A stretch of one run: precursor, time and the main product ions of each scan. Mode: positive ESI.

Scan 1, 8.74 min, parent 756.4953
81.0305 2
87.0436 17
99.0794 4
115.0764 2
117.0899 3
203.1283 3
229.1433 4
258.1636 2
319.2084 2
337.1054 8
374.7512 2
399.2276 2
445.2259 2
696.5929 2
733.4998 3
733.9944 3
735.5134 2
753.0403 2
753.5639 2
754.0211 34
754.5198 26
756.4952 100

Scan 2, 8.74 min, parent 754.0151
81.0312 10
87.0440 62
115.0738 6
117.0901 11
203.1247 9
229.1436 8
258.1642 7
261.1667 6
291.2147 7
337.1028 7
338.0986 8
365.1431 9
533.3331 7
704.4738 7
710.9906 7
733.4863 11
733.9944 15
734.4905 17
751.4606 9
751.5548 27
752.0425 20
754.0164 100

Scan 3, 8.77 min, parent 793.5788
87.0429 40
99.0792 31
101.0971 46
108.0846 36
115.0744 34
117.0900 92
137.1080 28
157.1229 28
159.1391 13
166.1254 31
175.1336 95
176.1368 22
195.1512 13
204.1534 22
233.1755 100
262.1957 62
291.2160 50
349.2587 16
483.3561 16
791.0527 13
791.5378 16
791.5718 15

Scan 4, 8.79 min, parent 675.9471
99.0803 13
117.0913 4
157.1228 9
177.1155 6
206.1411 11
215.1773 5
257.2156 5
264.1829 7
293.7098 5
299.2571 20
337.1036 56
338.1093 7
357.2784 48
358.2772 19
365.1346 100
366.1407 15
652.4581 6
652.9506 5
672.9695 12
673.4739 23
673.9676 5
675.9445 52

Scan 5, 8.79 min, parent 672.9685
121.1047 12
149.1328 13
157.1192 17
175.1387 12
235.1624 17
299.2599 76
355.2539 13
357.2748 100
358.2792 45
411.3569 14
504.4398 11
505.4422 13
625.4589 18
651.6442 15
669.4316 42
669.9296 56
670.4605 15
670.5406 15
671.0052 14
671.4343 19
671.4672 27
672.9657 39

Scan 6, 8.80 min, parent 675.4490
99.0802 5
206.1454 5
299.2544 23
337.1053 79
338.1092 7
357.2751 27
358.2849 7
365.1360 100
366.1352 17
371.2395 5
417.2302 6
505.4385 4
538.5265 3
623.4424 4
631.3923 4
652.9510 4
671.5162 3
672.5037 6
672.9121 4
672.9764 13
673.4631 21
675.4467 80

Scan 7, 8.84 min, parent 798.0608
81.0315 22
87.0430 49
99.0800 21
101.0993 32
115.0736 44
117.0903 100
175.1325 62
203.1283 22
233.1745 60
262.7055 21
291.2131 27
365.1311 36
475.2916 22
505.3357 21
621.4189 25
738.5392 55
744.8523 42
777.5367 46
778.0411 57
794.5081 36
795.5414 51
798.0614 87

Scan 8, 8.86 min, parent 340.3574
88.0790 1
105.0242 1
111.1158 1
114.0907 1
128.1055 1
136.1243 2
142.1286 1
144.1381 2
156.1075 1
163.0734 6
170.1522 1
170.9200 2
205.0023 2
240.2339 2
312.7593 2
325.2013 1
337.1076 1
337.1254 2
338.1113 18
338.2032 3
338.3405 5
340.3575 100

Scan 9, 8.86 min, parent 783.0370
81.0323 6
87.0438 58
117.0899 18
200.1193 5
202.0318 5
203.1105 6
203.1319 8
224.0894 5
233.1796 10
261.1696 5
316.2124 5
337.1078 7
533.3221 10
705.3725 6
733.4886 6
762.5162 20
763.0090 20
763.5064 10
780.5319 14
781.0554 15
781.5088 13
783.0375 100

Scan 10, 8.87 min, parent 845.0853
99.0813 3
117.0919 5
175.1361 7
206.1385 3
331.7327 3
337.1089 3
365.1363 6
366.1347 3
389.2580 2
505.3354 3
563.3684 3
621.4399 3
807.9837 3
840.8951 4
841.1125 3
841.2252 3
841.5643 9
841.9105 3
842.1001 28
842.6017 23
843.1100 15
845.0859 100

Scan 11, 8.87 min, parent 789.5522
87.0433 6
117.0894 4
175.1329 3
185.1181 3
215.1416 3
229.1425 6
233.1758 3
258.1610 3
291.2157 5
316.2035 4
345.2361 4
417.2442 4
621.4191 3
762.5040 3
763.0133 7
785.5102 54
785.6027 7
786.0161 100
786.5224 68
786.6149 4
787.0272 22
787.5225 9

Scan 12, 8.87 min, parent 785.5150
81.0302 2
87.0435 18
99.0820 3
117.0904 3
157.1214 2
159.1393 2
175.1356 2
200.1217 5
203.1283 3
229.1436 3
233.1723 2
258.1625 2
287.1839 3
365.1362 2
417.2453 2
762.5103 3
763.0108 3
765.4982 2
782.5444 2
783.0394 35
783.5416 42
785.5154 100

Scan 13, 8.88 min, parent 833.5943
81.0305 36
87.0442 25
99.0796 46
101.0953 23
115.0742 23
117.0902 100
175.1297 58
186.1263 30
215.1426 39
233.1722 36
244.1644 58
273.1861 41
302.2059 32
331.2287 19
331.7307 20
447.2944 35
505.3462 22
563.3817 21
652.5698 20
679.4623 21
737.4990 24
829.6364 21

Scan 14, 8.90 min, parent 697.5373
101.0704 2
117.0901 3
119.0873 2
142.9338 1
158.0799 2
175.1340 5
200.1156 2
255.1587 2
266.2619 2
323.2525 4
324.2531 2
358.2916 2
359.2877 3
397.2703 1
414.2979 4
415.2959 3
442.3217 2
583.0912 1
694.5340 1
695.5284 6
696.0092 2
697.5380 100

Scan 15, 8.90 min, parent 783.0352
81.0291 6
87.0437 54
117.0917 6
145.0837 12
175.1305 7
203.1269 9
233.1777 7
287.1831 6
733.5053 6
761.4376 6
762.5108 11
763.0133 15
763.5162 10
779.4365 11
779.4841 10
779.5246 19
779.5986 9
780.4708 6
780.5557 22
781.0620 25
781.5091 9
783.0388 100

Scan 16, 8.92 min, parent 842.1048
87.0453 7
99.0793 8
117.0898 23
175.1329 22
186.1236 11
215.1460 11
233.1759 7
244.1683 10
331.2119 9
365.1340 9
389.2572 10
390.2502 8
447.2960 19
505.3372 17
563.3774 14
621.4194 16
679.4599 23
737.4984 14
795.5488 13
839.6234 15
840.1246 9
842.1068 100

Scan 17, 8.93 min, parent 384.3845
83.0825 4
85.0992 4
87.0416 2
97.0641 4
97.0999 6
113.1292 2
114.0937 3
121.0967 2
127.1107 2
128.1025 3
142.1212 3
167.1734 2
177.1634 2
180.0704 2
338.3391 5
350.3033 3
366.3548 5
366.3838 5
367.3718 2
382.3347 2
382.4381 10
384.3856 100

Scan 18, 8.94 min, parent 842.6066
101.0944 9
117.0893 10
157.1232 9
175.1328 15
233.1755 9
302.2081 8
331.2280 11
389.2545 12
447.2935 12
503.3190 8
505.3370 18
563.3776 21
621.4190 17
679.4622 14
737.5057 14
795.5446 10
833.5881 9
839.5681 7
839.6224 10
840.6349 8
841.0958 8
842.6079 100

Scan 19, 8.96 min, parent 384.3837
75.0329 8
97.0625 8
136.1194 7
142.1242 5
183.2084 6
189.1560 7
198.1877 8
200.9089 6
206.2091 7
267.1385 6
275.2456 5
338.3379 12
341.1615 7
344.2093 7
361.1165 6
362.7952 7
365.3821 6
367.3928 6
368.3658 6
382.3228 7
382.4451 46
384.3795 100

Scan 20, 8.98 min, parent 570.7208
81.0315 7
117.0915 5
186.1228 4
215.1430 3
247.8283 6
273.1930 4
282.2780 8
283.2871 13
284.2864 8
300.3149 4
310.3135 9
311.3120 10
312.3181 4
328.3162 3
409.2656 3
438.2910 4
447.2957 6
467.3080 4
505.3338 4
563.3730 6
567.5705 12
570.7189 100

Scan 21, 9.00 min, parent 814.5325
81.0293 5
87.0420 25
99.0798 6
175.1328 7
203.1296 4
206.1445 4
235.1651 4
255.1623 4
258.1603 5
264.1745 4
337.1077 8
389.2429 4
447.2919 5
467.3035 5
496.3311 5
791.5306 7
792.0450 11
792.5407 6
811.6230 6
812.0605 23
812.5649 29
814.5363 100

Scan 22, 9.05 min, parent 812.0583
81.0327 10
87.0440 62
108.0901 6
117.0894 13
175.1323 12
195.1463 5
203.1262 6
204.1298 5
233.1761 5
235.1635 6
267.1776 4
273.1935 5
351.2212 6
447.3005 5
740.5757 6
791.5388 17
792.0295 8
792.5312 10
808.5877 9
809.5737 17
810.0836 14
812.0635 100

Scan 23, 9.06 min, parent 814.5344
81.0300 3
87.0436 15
99.0811 3
117.0915 5
175.1327 6
203.1264 3
258.1597 3
316.2038 2
365.1294 3
389.2452 2
417.2530 3
533.3348 3
769.5566 2
791.5350 13
792.0337 4
792.5474 5
811.5557 3
811.6193 5
812.0578 30
812.5626 29
812.6541 2
814.5351 100

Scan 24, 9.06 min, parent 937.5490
87.0452 2
337.1137 3
378.2024 2
463.1844 3
607.3318 2
695.2871 3
705.3333 2
706.3414 2
740.5793 2
751.3596 5
769.3612 3
779.4293 3
807.4198 8
808.4197 5
843.5106 2
880.5908 3
881.4897 6
882.5042 3
933.6516 3
935.5402 26
935.6716 3
937.5496 100

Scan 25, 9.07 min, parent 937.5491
116.1579 2
251.1302 3
255.1607 3
337.0989 4
601.4443 2
621.0092 2
633.3047 3
677.2782 4
695.2932 3
751.3577 7
752.3635 2
779.4221 2
807.4122 7
808.4214 4
880.6140 3
881.4846 6
882.4834 7
883.4958 2
935.5341 16
935.6321 2
935.7278 2
937.5499 100

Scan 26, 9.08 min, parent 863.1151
99.0791 24
101.0939 29
117.0914 100
157.1210 26
175.1333 79
186.1232 54
215.1446 68
233.1732 64
244.1676 84
270.7102 22
273.1847 56
291.2124 23
302.2072 32
302.7089 22
331.2287 41
389.2550 27
447.2993 25
505.3343 34
621.4222 45
679.4553 41
737.4919 28
795.5442 21

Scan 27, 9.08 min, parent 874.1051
87.0427 2
99.0771 2
101.0970 2
117.0906 6
175.1339 4
233.1775 2
331.2067 1
389.2502 2
447.2941 2
505.3315 2
563.3860 2
621.4161 2
679.4636 2
737.5031 2
853.5834 2
870.1224 2
870.6137 2
871.1245 20
871.6276 21
872.1274 12
872.5929 10
874.1052 100

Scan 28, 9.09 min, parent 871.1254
117.0895 36
175.1337 36
176.1349 9
244.1653 14
387.2290 10
389.2481 19
447.2948 11
503.3266 9
505.3356 19
563.3784 32
621.4119 21
622.4211 20
679.4568 29
680.4651 15
737.4969 14
795.5447 22
853.5802 14
854.5852 9
867.5668 9
868.6358 26
869.1478 19
871.1299 100

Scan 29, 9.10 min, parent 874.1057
81.0305 1
117.0900 3
157.1237 1
175.1323 2
233.1751 1
389.2472 2
447.2957 2
505.3378 2
563.3748 2
621.4237 1
679.4680 3
737.5065 2
795.5438 2
853.5854 2
863.1120 1
870.1229 1
870.6296 2
871.1255 16
871.6279 17
872.1353 11
872.5983 12
874.1057 100

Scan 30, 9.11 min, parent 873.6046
99.0787 2
117.0905 2
175.1310 1
233.1745 1
244.1692 1
273.1876 1
447.2847 2
505.3387 2
563.3745 2
564.3796 1
621.4159 2
679.4589 2
737.5048 2
795.5430 2
853.5967 1
862.6079 1
863.1210 1
870.1204 1
870.6145 2
871.1261 20
871.6301 18
873.6055 100

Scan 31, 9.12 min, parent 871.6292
99.0810 10
101.0966 7
117.0906 20
175.1288 9
233.1736 9
273.1912 8
331.2280 7
389.2534 8
447.2930 17
505.3338 18
506.3428 6
563.3749 14
621.4200 14
622.4254 9
679.4629 19
737.5031 15
795.5421 10
796.5369 10
853.5864 14
868.6412 6
870.1132 10
871.6258 100

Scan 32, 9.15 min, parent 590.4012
81.0309 2
117.0904 3
175.1345 2
186.1228 3
215.1463 4
244.1665 5
267.1770 2
273.1898 3
310.3133 5
311.3174 2
325.2260 3
409.2654 4
438.2874 3
447.2922 3
505.3417 2
563.3773 3
582.7355 3
587.5512 30
588.3889 3
588.5519 12
588.8936 2
590.4000 100

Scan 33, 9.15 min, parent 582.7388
81.0322 62
99.0796 99
117.0889 75
157.1214 37
175.1336 55
186.1228 37
215.1417 35
233.1782 47
244.1671 39
247.8307 90
248.1649 64
273.1874 100
302.2088 46
331.2125 34
351.7250 50
380.2497 50
387.2361 33
389.2495 60
409.2653 59
438.7884 35
447.2906 49
505.3358 34

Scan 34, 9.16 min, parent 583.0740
81.0301 67
99.0792 30
117.0892 45
186.1255 48
215.1467 65
233.1785 54
244.1649 33
247.8298 100
267.1724 53
273.1864 39
302.2062 67
331.2057 36
351.2248 33
380.2526 34
389.2508 51
409.2638 41
438.2921 31
447.2886 48
467.3047 50
505.3350 54
563.3687 25
564.3775 26

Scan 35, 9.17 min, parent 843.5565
81.0289 2
87.0436 15
117.0901 3
157.1210 2
203.1276 5
258.1613 3
261.1689 2
287.1830 4
337.1097 2
365.1383 2
791.5272 2
820.5540 4
821.0534 5
821.5546 2
839.6053 4
840.2660 3
840.9109 4
841.0779 32
841.2314 6
841.5795 37
841.9207 5
843.5557 100

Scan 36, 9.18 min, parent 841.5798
81.0289 8
87.0437 65
115.0769 8
117.0921 21
145.0849 7
175.1327 7
203.1287 12
261.1630 7
313.1929 6
337.1064 8
341.1959 7
359.2054 8
365.1375 9
417.2499 7
525.3496 8
820.5505 23
821.0525 27
821.5591 13
838.6129 12
839.1110 10
839.5984 13
841.5811 100

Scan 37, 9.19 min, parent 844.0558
87.0442 15
115.0744 4
200.1237 3
203.1294 3
229.1418 3
233.1727 3
258.1643 5
341.1926 3
475.2847 3
791.5322 4
820.5526 9
821.0517 7
821.5606 3
840.5707 3
840.9089 4
841.0776 28
841.2371 3
841.5790 30
841.9194 7
842.0835 18
842.2305 3
844.0578 100

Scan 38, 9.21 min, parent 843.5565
87.0434 18
157.1245 3
175.1319 2
200.1209 3
203.1286 3
287.1817 4
337.1044 4
475.2954 3
649.4163 2
791.5280 2
820.5544 8
821.0698 4
821.5599 4
839.5995 3
840.6001 5
840.8931 2
841.0850 22
841.2324 2
841.5841 33
841.6600 2
841.9151 2
843.5576 100

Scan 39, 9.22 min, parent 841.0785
81.0685 8
87.0435 53
99.0811 9
117.0921 15
157.1286 9
175.1309 16
203.1270 9
211.1021 8
227.1983 7
229.1433 6
233.1746 7
261.1684 8
337.1026 23
756.4957 6
765.5137 6
791.5380 13
820.5576 31
821.0578 24
837.0662 8
837.5353 6
838.5887 15
841.0822 100

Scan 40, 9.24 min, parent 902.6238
117.0919 11
175.1365 4
233.1743 6
328.3832 3
337.1062 3
505.3427 3
621.4187 4
679.4578 3
734.5367 4
735.5296 4
737.4980 7
878.6139 4
898.6278 3
898.6824 3
898.7249 3
899.1635 3
899.6269 7
899.6777 15
900.1524 17
900.5917 5
900.6542 12
902.6230 100

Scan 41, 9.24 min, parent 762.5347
87.0434 42
99.0805 69
101.0695 39
115.0754 56
117.0910 74
157.1216 61
175.1334 100
233.1751 57
337.1024 42
344.9013 39
364.2462 40
389.2495 57
409.2690 40
467.3120 54
496.3300 75
505.3330 40
525.3566 44
525.8545 40
737.5064 50
757.1959 79
760.0465 67
760.5261 45

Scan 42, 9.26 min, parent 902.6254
87.0439 2
117.0902 3
157.1034 2
175.1344 3
233.1744 3
505.3362 2
563.3767 4
679.4547 3
734.5342 6
735.4870 3
735.5418 2
737.5032 2
795.5381 3
891.6431 3
899.1423 3
899.6324 6
899.6818 5
899.9637 3
900.1509 16
900.6477 25
900.7249 3
902.6242 100

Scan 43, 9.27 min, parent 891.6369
81.0301 17
99.0797 20
101.0945 18
117.0902 100
157.1231 28
175.1330 59
186.1251 21
215.1434 53
233.1761 58
244.1669 36
273.1876 39
291.2180 22
313.2025 21
331.2312 21
389.2652 29
447.2930 47
505.3437 18
563.3801 18
737.5004 17
738.5029 15
889.6571 57
891.6473 25

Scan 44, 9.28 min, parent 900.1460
87.0468 15
99.0786 11
115.0735 10
117.0899 21
175.1317 17
233.1745 16
389.2497 20
447.2960 14
505.3493 9
563.3771 28
621.4229 26
622.4221 19
679.4579 18
737.5009 33
795.5502 18
815.5591 12
841.5756 12
853.5850 11
891.6427 10
897.6695 20
898.1735 15
900.1487 100

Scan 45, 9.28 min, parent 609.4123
81.0292 3
101.0954 3
115.0735 3
117.0909 5
157.1140 4
174.0732 3
247.8333 3
267.1677 3
287.1927 4
302.7117 3
371.2381 3
389.2455 4
409.2597 3
423.3623 3
429.2783 3
437.2849 3
438.2889 3
447.2891 4
448.3023 2
505.3219 3
563.3807 3
609.4136 100

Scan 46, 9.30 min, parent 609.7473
81.0290 3
117.0924 10
133.0834 3
155.0762 3
175.1336 3
186.1233 5
215.1443 3
247.8290 8
267.1777 4
267.8483 2
294.2467 3
331.2146 3
341.2132 3
380.2677 3
389.2641 3
409.7622 2
438.3095 2
447.2897 4
448.2942 2
505.3362 3
563.3818 3
609.7469 100

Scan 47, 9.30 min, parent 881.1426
87.0431 37
99.0812 17
101.0964 24
108.0858 21
115.0738 31
117.0901 95
157.1212 32
159.1368 20
175.1318 100
204.1520 44
215.1665 15
233.1746 95
262.1986 27
291.2146 39
349.2619 16
407.3043 19
877.6649 19
878.6300 23
878.6825 22
878.9579 16
879.2864 25
879.6088 28

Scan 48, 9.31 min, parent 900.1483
87.0450 8
99.0814 8
117.0904 26
175.1351 13
233.1743 8
273.1848 13
331.2087 9
389.2512 13
447.2933 14
505.3365 12
561.3614 8
563.3829 21
621.4117 18
679.4623 17
737.5038 18
738.5086 10
795.5469 17
796.5482 7
853.5844 15
891.6299 6
897.6718 18
900.1443 100

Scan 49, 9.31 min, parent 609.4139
81.0286 5
99.0818 3
117.0912 7
186.1257 2
214.1401 2
215.1398 2
233.1774 2
244.1686 2
247.8334 7
266.8387 2
267.1795 5
273.1898 2
305.8741 2
313.1953 3
342.2216 2
369.2679 2
389.2473 2
467.3130 4
496.3244 2
505.3336 4
607.7584 3
609.4135 100

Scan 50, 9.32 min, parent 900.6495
87.0421 5
99.0805 8
117.0904 9
157.1207 5
175.1336 9
233.1740 7
360.2515 5
389.2487 6
447.2948 11
505.3419 11
563.3797 10
621.4152 10
679.4573 12
737.5007 11
738.5153 5
795.5355 6
853.5895 5
897.6739 15
898.1733 12
898.6678 9
899.1409 9
900.6486 100

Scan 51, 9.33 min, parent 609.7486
81.0306 4
117.0905 6
157.1062 3
175.1374 3
186.1247 3
215.1441 8
228.8220 3
244.1648 4
247.8268 5
266.2506 2
267.1779 5
294.2438 3
302.2045 2
306.2028 2
325.2209 3
389.2527 3
409.2699 2
429.2876 2
438.2941 4
447.2942 6
563.3740 2
609.7501 100

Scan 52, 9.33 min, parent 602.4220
81.0316 55
99.0804 40
108.0852 36
117.0920 72
175.1309 57
186.1245 100
244.1687 42
247.8298 74
267.1773 67
302.2083 38
331.2258 31
371.2391 36
380.2453 31
409.2663 65
438.2937 40
447.2915 51
467.3111 31
496.8348 41
505.3308 61
563.3770 46
599.4000 43
599.7357 32

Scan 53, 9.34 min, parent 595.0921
81.0325 26
87.0440 35
108.0864 59
115.0741 30
117.0901 100
137.1079 50
157.1227 29
166.1261 30
175.1328 68
186.1277 17
195.1493 29
195.8046 28
215.1471 36
224.1691 22
233.1751 41
235.1621 22
244.1670 24
310.3105 14
389.2519 22
447.2924 19
505.3424 17
563.3755 14

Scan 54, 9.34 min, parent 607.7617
81.0325 56
99.0817 61
117.0895 73
157.1018 45
175.1350 41
186.1262 57
215.1433 48
247.8289 45
267.1785 67
273.1834 36
286.8617 52
305.8729 42
306.2076 40
380.2496 69
390.2617 38
409.2690 58
447.2902 100
496.3290 32
505.3314 81
563.3693 74
604.4228 42
605.3972 40

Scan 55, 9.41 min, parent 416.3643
93.0690 2
107.0530 2
124.0824 2
129.0706 2
150.0660 8
150.1007 2
151.0755 38
152.0783 6
164.0836 5
165.1723 2
177.0914 6
178.1042 2
187.1072 2
191.1062 10
205.1304 2
221.1522 2
318.2649 2
340.8892 2
397.3439 2
397.3716 2
405.2819 2
416.3644 100

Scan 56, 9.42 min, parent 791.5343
99.0796 13
108.0857 8
117.0879 9
157.1235 11
206.1405 19
227.2022 19
235.1317 8
235.1667 16
262.2014 9
488.2681 10
505.3464 9
705.9737 8
768.5255 13
769.0411 12
787.5129 14
788.0450 21
788.5557 25
788.8804 8
789.0536 67
789.4832 12
789.5604 48
791.5352 100

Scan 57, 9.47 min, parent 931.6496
99.0809 2
117.0898 5
175.1336 2
215.1460 2
244.1672 3
387.2376 2
505.3459 3
563.3747 3
621.4149 2
679.4560 3
680.4600 3
737.5021 2
854.6015 2
880.6145 3
881.2642 2
927.6829 3
928.1595 4
928.6574 6
929.0948 3
929.1627 22
929.6725 27
931.6478 100

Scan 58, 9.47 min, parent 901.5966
87.0431 12
99.0812 5
117.0905 4
159.1353 3
175.1310 3
203.1260 6
233.1727 4
255.1583 3
365.1385 3
389.2509 3
505.3381 3
795.5425 4
815.0400 4
841.9240 6
878.5964 5
879.1068 11
879.5955 7
898.6816 4
898.9835 3
899.1282 31
899.6307 38
901.6042 100

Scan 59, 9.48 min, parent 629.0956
87.0439 4
99.0790 6
117.0891 5
186.1222 7
206.1384 2
214.1461 2
216.1482 2
244.1654 3
305.8733 4
389.2493 4
409.2733 3
437.2790 4
438.2826 2
447.2856 3
467.8125 3
505.3331 4
583.3925 2
621.4241 3
626.5068 6
627.1018 5
627.4636 3
629.0970 100

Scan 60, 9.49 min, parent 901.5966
87.0447 14
115.0757 2
117.0902 3
145.0813 2
157.1201 3
186.1238 3
203.1260 3
337.1045 4
563.3708 3
679.4546 3
841.5853 3
841.9192 5
842.2510 4
878.6017 17
879.1036 8
879.6005 4
880.0920 3
899.1177 24
899.2772 3
899.5117 3
899.6251 32
901.6001 100

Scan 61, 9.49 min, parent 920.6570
87.0428 59
99.0792 41
101.0958 42
115.0758 69
117.0902 100
175.1320 72
186.1250 75
215.1449 72
244.1646 77
273.1853 42
389.2496 52
505.3375 40
563.3800 54
565.9662 39
621.4182 59
677.9803 68
737.4982 47
789.9880 67
795.5426 62
916.6209 96
917.1217 100
917.6273 83

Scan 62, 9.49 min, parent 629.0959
99.0801 6
115.0749 4
117.0911 5
157.1227 3
215.1423 3
233.1765 3
248.1632 3
267.1778 4
273.1847 3
286.8543 4
308.2652 3
325.2042 2
380.2339 3
389.2503 6
438.2885 3
447.3000 4
467.3155 3
505.3332 5
563.3755 3
627.1163 4
627.4523 5
629.0966 100

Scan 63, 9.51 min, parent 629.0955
81.0308 4
99.0797 3
117.0919 4
157.1217 3
175.1328 7
233.1711 4
247.8268 3
267.1791 6
273.1827 5
302.2076 3
305.8705 4
313.1971 3
438.2836 3
438.7920 2
447.2907 4
467.3152 3
505.3316 3
563.3740 3
621.4242 6
626.5096 3
627.4446 3
629.0954 100

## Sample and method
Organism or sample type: Homo sapiens
Mass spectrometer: maXis
Preparation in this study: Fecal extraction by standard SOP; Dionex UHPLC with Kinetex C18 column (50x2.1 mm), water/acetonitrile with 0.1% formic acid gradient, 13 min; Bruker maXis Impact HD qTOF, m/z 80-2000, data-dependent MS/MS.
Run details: material: feces
Title: Danone fermentation study
